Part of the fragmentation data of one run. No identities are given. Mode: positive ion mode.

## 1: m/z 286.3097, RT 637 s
{284.2945 0.14, 281.8827 0.15, 279.9008 0.27, 279.8340 0.17, 270.9263 0.08, 269.9239 0.15, 268.2298 0.08, 263.8883 0.20, 261.8948 1.00, 261.8676 0.10, 256.8918 0.08, 253.9135 0.11, 253.0726 0.08, 252.9097 0.19, 245.8880 0.11, 241.8849 0.13, 237.0638 0.08, 233.9027 0.16, 230.8602 0.13, 229.0837 0.09, 227.1193 0.12, 224.8710 0.11, 210.8852 0.16, 202.8692 0.05, 131.0857 0.11, 85.1022 0.08}

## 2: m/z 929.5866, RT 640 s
{781.0274 0.04, 764.4723 0.04, 756.9416 0.05, 607.4826 0.07, 606.4830 0.20, 606.4278 0.05, 605.4821 0.47, 605.1753 0.06, 589.4733 0.09, 588.4665 0.28, 587.7662 0.06, 587.6616 0.04, 587.4679 1.00, 587.4086 0.15, 535.4072 0.04, 519.0754 0.04, 453.6862 0.05, 453.1209 0.06, 427.0010 0.06, 413.2628 0.04, 351.2523 0.05, 349.2383 0.30, 349.2089 0.08, 324.0866 0.04, 314.2787 0.04, 314.1042 0.05, 313.2690 0.16, 293.2080 0.05, 276.2059 0.05, 275.2025 0.18, 258.8911 0.04, 231.0005 0.04, 199.0287 0.04, 184.8914 0.05, 126.8779 0.08, 121.1030 0.06}

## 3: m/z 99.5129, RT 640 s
{98.0081 0.34, 97.0109 1.00, 88.0062 0.36, 74.9356 0.08}

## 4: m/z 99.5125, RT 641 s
{98.0084 0.15, 97.0099 1.00, 96.0106 0.17, 88.9962 0.21, 82.0643 0.15}

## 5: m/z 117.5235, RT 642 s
{115.9645 0.97, 114.0214 0.59, 91.0058 0.89, 76.9281 1.00}

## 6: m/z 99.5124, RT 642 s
{98.0059 0.35, 97.0357 0.18, 97.0082 1.00, 96.0090 0.10, 92.9492 0.21, 88.0051 0.62}

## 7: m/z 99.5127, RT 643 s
{98.0055 0.40, 97.0090 1.00, 92.9409 0.14, 89.0004 0.20, 88.0041 0.22, 79.0175 0.19, 74.9351 0.12}

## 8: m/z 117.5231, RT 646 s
{103.9548 0.67, 94.9443 0.67, 91.9685 0.89, 74.9379 1.00}

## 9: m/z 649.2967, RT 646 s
{649.3037 1.00, 646.6772 0.09, 641.9407 0.09, 616.2980 0.10, 607.9813 0.08, 578.7068 0.06, 577.2726 0.09, 576.4971 0.07, 576.2736 0.17, 576.2250 0.07, 575.2607 0.23, 560.8046 0.06, 556.1776 0.09, 549.2761 0.21, 539.2716 0.10, 535.3737 0.07, 532.2582 0.08, 491.2639 0.08, 488.2340 0.08, 487.2067 0.06, 474.3497 0.08, 461.1990 0.07, 458.2299 0.11, 447.2197 0.16, 432.2015 0.06, 431.2200 0.07, 421.2358 0.09, 420.2256 0.12, 362.8024 0.08, 320.2893 0.07, 303.1165 0.07, 233.1718 0.10, 229.0833 0.06, 205.1299 0.07, 135.1199 0.06, 103.0410 0.07}

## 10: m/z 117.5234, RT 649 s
{113.0226 1.00, 112.9531 1.00, 94.9424 0.78, 76.9353 0.78}

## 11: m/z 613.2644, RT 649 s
{613.2676 1.00, 597.3406 0.06, 570.1971 0.06, 554.2675 0.12, 553.2521 0.16, 536.2308 0.09, 530.9016 0.06, 529.1886 0.07, 527.6996 0.05, 527.2496 0.07, 526.2570 0.27, 518.7398 0.06, 517.1794 0.05, 507.6652 0.06, 476.1932 0.06, 470.2666 0.09, 467.7310 0.06, 453.2298 0.06, 451.1711 0.06, 450.2033 0.05, 437.1556 0.10, 425.1948 0.21, 423.1768 0.08, 392.2114 0.06, 373.8934 0.08, 369.2061 0.07, 365.1724 0.06, 354.2001 0.07, 343.7410 0.08, 343.1652 0.06, 337.1048 0.09, 323.1227 0.07, 299.1852 0.06, 296.0146 0.06, 245.1939 0.06, 135.1213 0.08}

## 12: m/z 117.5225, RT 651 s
{112.9548 0.84, 103.9570 0.89, 94.9452 0.95, 75.9948 1.00}

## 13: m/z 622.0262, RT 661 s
{622.0280 1.00, 619.4932 0.09, 609.4509 0.06, 604.4694 0.06, 563.8584 0.07, 560.0188 0.09, 558.6106 0.06, 558.0266 0.13, 554.6362 0.07, 540.0065 0.06, 532.6226 0.06, 525.6857 0.07, 524.8510 0.06, 496.4836 0.06, 493.6817 0.07, 481.2161 0.10, 435.9616 0.06, 369.1275 0.07, 367.7190 0.08, 367.0533 0.06, 351.9683 0.07, 332.8069 0.06, 331.9436 0.09, 329.9546 0.06, 313.2704 0.06, 312.9176 0.06, 311.9540 0.09, 289.9468 0.08, 285.9573 0.06, 284.8082 0.07, 275.2159 0.06, 231.1219 0.06, 179.0656 0.10, 133.9817 0.14, 117.9625 0.07, 107.0275 0.08}

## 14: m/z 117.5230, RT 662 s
{115.9625 1.00, 76.9345 0.68}

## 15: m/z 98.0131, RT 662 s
{98.0154 1.00, 94.0488 0.70, 91.0059 0.70}

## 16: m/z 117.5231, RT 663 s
{115.9613 0.13, 112.9535 0.21, 104.9392 0.13, 94.9404 0.16, 76.9347 1.00, 76.9168 0.25}

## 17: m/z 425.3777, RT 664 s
{425.3813 1.00, 423.3662 0.23, 410.3412 0.15, 408.3273 0.21, 407.3606 0.18, 396.2321 0.28, 395.2306 0.68, 377.2238 0.47, 360.1953 0.20, 359.2034 0.26, 351.3016 0.18, 341.1924 0.27, 329.2788 0.24, 230.0564 0.16, 227.1765 0.36, 219.2109 0.16, 217.1939 0.39, 215.1760 0.25, 205.1944 0.51, 203.1810 0.31, 201.1607 0.15, 199.0013 0.17, 189.0038 0.52, 187.1485 0.19, 181.0488 0.16, 180.1428 0.18, 177.0067 0.16, 174.9912 0.39, 171.0127 0.18, 149.1025 0.16, 135.1148 0.19, 130.9999 0.15, 119.0845 0.22, 116.9834 0.15, 107.0836 0.35, 95.0840 0.30}

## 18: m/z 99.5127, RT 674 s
{97.0099 1.00, 96.9893 0.34, 92.9471 0.18, 88.0074 0.38, 79.0024 0.24, 74.9382 0.26}

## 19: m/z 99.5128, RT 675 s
{97.9897 0.21, 97.0092 1.00, 93.0042 0.17, 89.0015 0.15, 88.0051 0.41, 80.0479 0.10, 79.0027 0.24}

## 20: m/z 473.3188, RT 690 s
{473.3238 0.51, 471.3257 0.05, 471.2094 0.06, 470.3089 0.06, 453.3661 0.09, 451.7506 0.07, 431.1758 0.11, 426.9793 0.09, 420.9785 0.08, 419.2583 0.06, 417.2590 0.59, 409.7493 0.11, 402.6887 0.04, 385.7604 0.09, 374.8946 0.13, 361.1944 1.00, 361.1416 0.09, 347.0443 0.06, 305.1334 0.26, 305.1073 0.22, 305.0157 0.08, 284.8143 0.06, 273.0265 0.08, 264.8602 0.05, 249.0698 0.23, 239.1159 0.07, 214.9203 0.08, 212.0569 0.08, 201.2422 0.11, 184.8908 0.05, 164.9206 0.06, 154.0595 0.09, 145.1018 0.11, 130.9718 0.11, 128.9534 0.09, 81.0723 0.10}

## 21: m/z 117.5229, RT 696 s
{94.9434 0.65, 76.9265 0.38, 75.9344 0.57, 75.0565 1.00}

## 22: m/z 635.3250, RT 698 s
{635.3229 1.00, 633.5106 0.05, 633.4585 0.05, 627.5754 0.06, 611.6833 0.04, 603.8982 0.04, 578.3011 0.05, 573.6136 0.04, 563.3133 0.08, 562.2831 0.06, 561.2778 0.17, 548.2753 0.05, 542.6971 0.04, 536.2814 0.05, 534.2658 0.04, 529.6328 0.04, 519.3010 0.07, 519.2510 0.08, 506.0620 0.04, 504.1457 0.04, 473.2276 0.07, 469.3621 0.04, 461.2465 0.07, 447.2239 0.07, 433.2080 0.05, 431.1755 0.05, 421.7774 0.04, 419.2404 0.05, 408.9981 0.05, 306.9803 0.04, 303.8383 0.05, 274.0306 0.04, 233.9001 0.04, 229.2923 0.07, 174.0379 0.04, 101.0636 0.08}

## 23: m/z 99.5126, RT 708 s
{98.0072 0.65, 97.0134 1.00, 96.9851 0.22, 88.0050 0.21, 86.9982 0.16}

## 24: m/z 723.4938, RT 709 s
{723.4904 1.00, 721.4711 0.26, 720.8261 0.06, 678.6401 0.05, 659.5770 0.05, 617.5129 0.05, 602.5246 0.11, 601.5610 0.08, 601.5217 0.17, 600.5054 0.07, 599.5051 0.18, 598.4894 0.09, 597.4857 0.18, 577.5053 0.13, 576.5076 0.13, 575.5011 0.13, 562.5883 0.04, 551.5161 0.09, 467.2485 0.06, 432.9033 0.04, 425.9012 0.05, 338.2834 0.04, 302.0171 0.06, 265.2585 0.06, 263.2353 0.04, 193.1580 0.04, 190.9030 0.06, 183.0427 0.08, 167.0117 0.15, 165.1246 0.06, 161.1341 0.04, 160.9140 0.04, 148.9996 0.33, 147.1191 0.09, 123.1197 0.04, 87.0434 0.05}

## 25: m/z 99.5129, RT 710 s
{98.0043 0.23, 97.0105 1.00, 93.0016 0.19, 88.0041 0.42, 87.0061 0.17}

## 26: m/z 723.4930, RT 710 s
{723.4905 1.00, 721.4759 0.12, 721.4006 0.05, 721.2649 0.04, 720.8202 0.07, 719.8636 0.05, 719.8231 0.08, 704.4650 0.04, 683.3720 0.04, 681.9623 0.04, 677.3074 0.05, 602.5275 0.06, 601.5216 0.24, 600.5116 0.13, 599.5114 0.19, 598.4905 0.07, 597.4918 0.13, 595.4758 0.07, 577.5225 0.07, 576.4905 0.04, 575.5000 0.12, 557.0392 0.04, 551.3953 0.05, 400.7278 0.04, 339.3016 0.04, 257.1225 0.04, 239.2381 0.06, 190.0261 0.04, 151.0036 0.04, 148.9969 0.39, 147.9958 0.04, 137.1304 0.04, 118.0884 0.04, 100.0828 0.04, 87.0456 0.06, 80.9479 0.04}

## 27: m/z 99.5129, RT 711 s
{99.5115 0.68, 97.5097 0.20, 97.0104 1.00, 88.0069 0.61}

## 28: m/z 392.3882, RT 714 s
{392.3885 1.00, 389.8133 0.06, 367.9989 0.05, 367.1995 0.05, 360.3549 0.07, 359.8820 0.07, 354.2854 0.06, 352.1806 0.08, 350.1391 0.08, 349.8185 0.09, 349.1963 0.07, 336.3333 0.06, 334.3661 0.09, 331.2640 0.04, 331.1682 0.04, 325.3239 0.04, 320.3295 0.04, 308.2887 0.07, 290.9622 0.03, 269.2069 0.06, 258.8580 0.07, 253.1778 0.07, 244.9301 0.05, 242.9219 0.09, 230.0833 0.06, 208.9504 0.06, 167.1061 0.06, 149.0241 0.06, 123.1005 0.05, 95.0866 0.05}

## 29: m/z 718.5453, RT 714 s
{617.5429 0.06, 598.4854 0.11, 597.5170 0.07, 597.4774 0.11, 595.4626 0.06, 591.5225 0.08, 588.5141 0.06, 581.3991 0.09, 577.5127 0.11, 576.5099 0.44, 576.4184 0.10, 576.2744 0.07, 575.5098 1.00, 575.4095 0.10, 575.3657 0.07, 574.4914 0.10, 573.4958 0.31, 537.5043 0.09, 536.4974 0.09, 536.4420 0.06, 505.2692 0.07, 405.7385 0.06, 339.2833 0.06, 314.2267 0.07, 299.1983 0.08, 279.1818 0.08, 273.2555 0.06, 203.9605 0.06, 198.8870 0.07, 179.1585 0.07, 162.9991 0.07, 156.1805 0.08, 148.9972 0.20, 123.1129 0.09, 87.0459 0.13, 85.0997 0.06}

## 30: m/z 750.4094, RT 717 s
{747.7759 0.03, 747.5040 0.12, 728.4209 0.03, 713.3922 0.05, 712.3848 0.14, 712.3413 0.05, 711.3939 0.26, 711.3177 0.06, 710.3793 0.23, 710.2363 0.05, 709.3794 1.00, 709.2890 0.05, 695.3270 0.05, 694.3422 0.09, 693.3871 0.07, 693.3405 0.08, 631.4482 0.04, 625.5062 0.04, 624.5055 0.05, 623.4948 0.06, 621.4901 0.04, 577.5203 0.04, 546.7239 0.03, 471.1464 0.03, 470.2860 0.03, 415.3324 0.04, 383.7680 0.03, 369.3340 0.03, 333.0689 0.04, 331.1552 0.04, 299.0322 0.03, 272.2739 0.04, 191.1726 0.03, 180.8647 0.03, 148.9987 0.18, 140.0730 0.03}

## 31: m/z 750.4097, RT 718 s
{750.4136 0.06, 748.8741 0.03, 747.8573 0.03, 747.4963 0.12, 746.8463 0.03, 746.4915 0.03, 746.3351 0.03, 713.3727 0.06, 712.3805 0.11, 711.3807 0.37, 711.3246 0.05, 710.3849 0.43, 709.3775 1.00, 708.1685 0.02, 695.3493 0.03, 694.3447 0.07, 693.3504 0.17, 653.3264 0.05, 623.5069 0.06, 603.5376 0.03, 602.5240 0.03, 602.2543 0.03, 577.5140 0.04, 567.4213 0.02, 556.0804 0.02, 531.4202 0.03, 467.2542 0.03, 443.2174 0.03, 441.2988 0.05, 387.2038 0.03, 356.3058 0.03, 295.0887 0.02, 273.0606 0.03, 191.1413 0.03, 184.0743 0.03, 148.9993 0.10}

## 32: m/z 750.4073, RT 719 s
{748.5409 0.06, 748.5025 0.05, 747.4929 0.12, 746.4816 0.04, 713.3870 0.07, 712.3924 0.21, 711.3791 0.46, 710.3832 0.53, 709.3792 1.00, 709.2789 0.06, 709.0275 0.04, 696.3492 0.04, 695.3525 0.05, 694.3617 0.09, 693.3527 0.10, 632.4543 0.04, 624.5040 0.05, 623.5044 0.06, 621.4828 0.05, 603.5318 0.04, 601.5153 0.04, 487.1755 0.04, 389.2889 0.04, 387.2130 0.04, 333.0592 0.05, 311.0254 0.04, 284.8148 0.04, 241.1945 0.04, 213.0451 0.04, 154.8463 0.04, 149.0008 0.11, 147.1121 0.04, 137.0553 0.04, 109.0881 0.04, 81.0685 0.05, 80.9496 0.03}

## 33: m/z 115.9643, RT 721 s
{115.9636 1.00, 92.9481 0.20}

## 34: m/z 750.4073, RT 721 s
{748.7167 0.04, 748.4797 0.06, 747.5052 0.13, 746.4656 0.04, 714.4646 0.04, 713.3871 0.05, 712.3782 0.21, 711.3766 0.54, 710.3851 0.84, 709.3794 1.00, 709.2529 0.06, 695.3467 0.08, 694.3436 0.04, 693.3431 0.09, 625.4995 0.04, 623.5028 0.09, 621.4824 0.07, 616.4956 0.03, 609.4656 0.04, 603.5405 0.06, 601.4753 0.05, 587.4734 0.03, 575.4947 0.05, 491.2042 0.03, 469.2690 0.03, 387.2056 0.04, 337.2072 0.03, 337.0452 0.04, 333.0629 0.05, 284.8129 0.04, 191.1449 0.03, 184.9439 0.03, 168.0749 0.04, 167.0176 0.04, 148.9985 0.15, 80.9466 0.04}

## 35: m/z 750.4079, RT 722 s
{750.4079 0.04, 748.4894 0.06, 747.4728 0.06, 713.3798 0.06, 712.3884 0.11, 711.3735 0.36, 711.2601 0.03, 711.2145 0.02, 710.3838 0.40, 709.3806 1.00, 709.2809 0.03, 709.2520 0.02, 696.3535 0.03, 695.3432 0.06, 693.3568 0.11, 692.0351 0.02, 625.4025 0.02, 623.5023 0.05, 607.3322 0.03, 604.5382 0.03, 602.5312 0.02, 601.5177 0.03, 573.5308 0.02, 514.7004 0.02, 497.3811 0.03, 471.1569 0.03, 469.2729 0.03, 429.7300 0.02, 403.0733 0.02, 332.1526 0.02, 303.1167 0.02, 299.0268 0.02, 277.1436 0.02, 173.1327 0.03, 148.9997 0.20, 137.0909 0.03}

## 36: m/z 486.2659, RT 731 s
{486.2714 0.29, 475.2028 0.15, 457.3319 0.14, 359.1436 0.35, 358.6559 0.12, 358.1484 1.00, 357.1312 0.13, 339.1559 0.13, 337.1480 0.17, 336.1526 0.16, 335.1487 0.11, 330.1158 0.16, 323.1074 0.15, 314.2707 0.15, 312.1001 0.12, 310.0977 0.56, 304.0990 0.21, 287.1202 0.15, 281.0850 0.17, 229.0185 0.11, 208.9964 0.12, 203.0194 0.15, 202.9713 0.13, 197.0253 0.18, 185.9805 0.14, 177.0206 0.22, 175.9914 0.12, 169.0579 0.13, 169.0160 0.19, 168.9926 0.12, 162.9090 0.13, 157.9618 0.14, 140.9836 0.13, 136.0213 0.15, 127.0383 0.12, 97.0250 0.22}

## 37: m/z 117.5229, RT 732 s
{111.9556 0.39, 105.0209 1.00, 103.9521 0.33, 98.0074 0.78}

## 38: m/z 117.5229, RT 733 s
{114.9821 0.78, 94.9420 1.00, 76.9319 0.89, 75.9349 0.89}

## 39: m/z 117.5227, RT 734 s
{76.9359 1.00}

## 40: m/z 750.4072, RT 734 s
{748.4939 0.04, 747.4941 0.07, 746.8524 0.03, 713.3954 0.07, 712.3821 0.18, 711.3832 0.41, 710.3843 0.39, 709.3837 1.00, 695.3458 0.07, 694.3547 0.05, 693.3407 0.09, 655.3184 0.03, 637.2878 0.03, 624.5065 0.03, 623.4975 0.04, 602.5173 0.06, 601.5238 0.02, 591.4977 0.03, 573.4880 0.02, 489.7444 0.02, 387.2036 0.04, 331.1452 0.05, 317.0298 0.03, 313.2729 0.05, 233.1834 0.03, 191.1446 0.02, 148.9997 0.10}

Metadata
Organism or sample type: Citrus sinensis
Mass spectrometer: maXis 4G
Preparation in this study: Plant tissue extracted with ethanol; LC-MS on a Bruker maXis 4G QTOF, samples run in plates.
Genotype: rootstock: Swingle
Material: Leaf
Hlb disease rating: 2.5
Strain: Valencia
Health: Unclassified
Dataset: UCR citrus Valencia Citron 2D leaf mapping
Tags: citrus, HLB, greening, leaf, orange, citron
